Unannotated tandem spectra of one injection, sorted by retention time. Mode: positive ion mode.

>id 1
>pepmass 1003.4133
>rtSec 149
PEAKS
85.029[54]
97.028[85]
113.060[65]
143.070[930]
145.049[46]
145.074[82]
185.079[120]
203.094[343]
204.100[141]
221.102[999]
222.104[98]
279.148[85]
321.111[47]
383.152[253]
441.196[163]
$$$$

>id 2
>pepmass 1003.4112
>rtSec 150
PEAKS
85.030[128]
97.027[53]
113.059[54]
143.070[823]
144.071[49]
145.049[84]
173.080[57]
185.078[93]
203.092[651]
204.095[105]
221.102[999]
222.107[183]
279.140[46]
325.113[103]
383.155[306]
384.159[47]
441.194[231]
487.172[57]
$$$$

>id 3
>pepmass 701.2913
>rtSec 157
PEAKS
521.221[115]
552.161[50]
644.017[77]
701.286[999]
$$$$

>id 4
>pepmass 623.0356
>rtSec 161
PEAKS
289.941[43]
331.955[96]
351.960[48]
393.970[127]
413.975[95]
415.973[103]
455.987[156]
457.982[65]
475.994[171]
477.989[334]
540.006[964]
541.006[123]
558.018[298]
623.032[999]
$$$$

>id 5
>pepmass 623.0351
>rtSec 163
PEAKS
291.942[36]
331.954[68]
351.960[63]
353.955[42]
393.971[141]
395.968[36]
413.976[79]
415.974[122]
455.986[116]
475.994[175]
477.990[323]
478.980[44]
540.006[786]
541.012[104]
558.018[284]
559.019[46]
623.033[999]
$$$$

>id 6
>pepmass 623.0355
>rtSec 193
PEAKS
289.945[59]
311.950[36]
331.957[96]
351.960[61]
353.954[47]
393.972[182]
395.966[40]
413.979[104]
415.971[166]
455.988[195]
457.981[66]
475.994[206]
477.990[349]
478.985[38]
540.006[931]
541.009[104]
558.016[290]
559.018[48]
623.031[999]
$$$$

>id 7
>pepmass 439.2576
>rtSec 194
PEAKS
70.067[91]
86.096[93]
110.075[57]
123.043[48]
147.118[47]
164.986[54]
180.105[41]
212.091[44]
213.125[275]
221.081[44]
229.050[46]
372.162[44]
437.235[999]
$$$$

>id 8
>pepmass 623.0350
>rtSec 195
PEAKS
331.950[45]
351.959[69]
393.970[113]
413.979[36]
415.971[72]
455.988[98]
475.992[142]
477.991[245]
478.986[42]
540.007[732]
541.012[67]
558.018[211]
623.030[999]
$$$$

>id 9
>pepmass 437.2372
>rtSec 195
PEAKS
70.065[36]
86.097[50]
116.072[66]
123.046[43]
135.040[36]
213.127[107]
237.034[43]
269.140[39]
271.180[35]
281.080[37]
437.237[999]
$$$$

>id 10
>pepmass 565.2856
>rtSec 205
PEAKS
70.068[26]
86.097[18]
159.078[18]
212.097[18]
214.089[20]
286.118[18]
421.200[21]
562.304[26]
565.282[999]
$$$$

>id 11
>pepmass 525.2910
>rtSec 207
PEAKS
70.065[109]
86.095[75]
110.070[42]
129.103[35]
143.120[43]
148.062[35]
166.083[54]
190.087[35]
201.124[41]
203.098[54]
229.155[36]
261.040[34]
283.105[36]
336.121[36]
392.107[43]
445.265[36]
523.319[46]
525.286[999]
$$$$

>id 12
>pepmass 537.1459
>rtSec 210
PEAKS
116.071[16]
129.099[11]
183.065[10]
187.007[172]
188.010[29]
205.018[999]
206.021[68]
207.023[24]
223.028[920]
224.030[88]
241.039[590]
242.042[80]
243.044[22]
259.048[42]
295.113[11]
296.113[12]
299.077[13]
307.130[10]
313.102[11]
353.068[19]
353.183[14]
355.108[13]
371.080[280]
372.080[60]
373.090[14]
389.089[114]
390.088[18]
$$$$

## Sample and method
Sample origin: Homo sapiens
Instrument: maXis
Clinical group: ulcerative colitis
Material: feces
Dataset: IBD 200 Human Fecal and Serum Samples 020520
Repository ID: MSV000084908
